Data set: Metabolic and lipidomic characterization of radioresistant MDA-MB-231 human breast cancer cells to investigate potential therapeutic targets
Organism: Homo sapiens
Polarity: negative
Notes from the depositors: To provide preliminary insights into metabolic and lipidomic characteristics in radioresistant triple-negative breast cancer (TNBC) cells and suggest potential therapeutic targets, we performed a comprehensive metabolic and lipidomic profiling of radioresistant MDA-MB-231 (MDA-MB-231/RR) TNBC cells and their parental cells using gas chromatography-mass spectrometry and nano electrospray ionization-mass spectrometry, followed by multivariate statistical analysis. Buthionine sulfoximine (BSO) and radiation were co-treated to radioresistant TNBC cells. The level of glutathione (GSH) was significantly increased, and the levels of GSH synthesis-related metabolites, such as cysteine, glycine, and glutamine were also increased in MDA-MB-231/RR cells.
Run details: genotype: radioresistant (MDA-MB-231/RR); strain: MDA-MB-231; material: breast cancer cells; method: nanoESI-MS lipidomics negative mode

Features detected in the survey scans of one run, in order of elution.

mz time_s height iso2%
759.1 106 7.2e3 -
536.2 106 6.9e3 -
588.2 106 6.9e3 -
539.3 106 6.4e3 27
567.2 106 6.3e3 -
809.1 106 6.2e3 -
666.3 106 5.6e3 -
805.4 106 5.3e3 -
588.3 106 5.1e3 -
593.6 106 5.0e3 -
511.3 106 4.9e3 -
590.2 106 4.5e3 -
762.3 106 4.4e3 -
835.6 106 4.3e3 -
600.3 106 4.2e3 -
552.1 106 4.1e3 -
1065.9 106 4.0e3 -
551.2 106 4.0e3 -
576.1 106 3.9e3 -
790.4 106 3.9e3 -
818.3 106 3.4e3 -
599.4 106 3.4e3 -
615.1 106 3.2e3 -
579.2 106 3.2e3 -
576.4 106 3.1e3 -
599.6 106 3.1e3 -
536.6 106 6.9e3 -
885.6 106 5.3e3 -
615.7 106 4.7e3 -
747.7 106 3.3e3 -
609.4 106 7.6e3 -
509.2 106 6.2e3 -
538.3 106 4.8e3 -
567.9 106 4.7e3 -
578.2 106 4.6e3 -
835.4 106 3.9e3 -
834.6 106 3.4e3 -
511.6 106 3.5e3 -
718.7 113 3.5e3 -
766.6 113 3.5e3 -
718.9 117 4.3e3 -
760.5 118 5.3e3 -
610.3 119 8.0e3 -
581.2 119 7.1e3 -
606.2 119 6.9e3 -
552.0 119 6.8e3 -
580.1 119 6.4e3 -
557.9 119 6.2e3 -
509.1 119 6.1e3 -
557.1 119 5.9e3 -
605.9 119 5.0e3 -
666.2 119 4.9e3 -
626.1 119 4.8e3 -
626.3 119 4.7e3 -
816.4 119 4.4e3 -
575.8 119 4.1e3 -
588.9 119 3.7e3 -
605.1 119 3.7e3 -
806.3 119 3.5e3 -
533.8 119 3.4e3 -
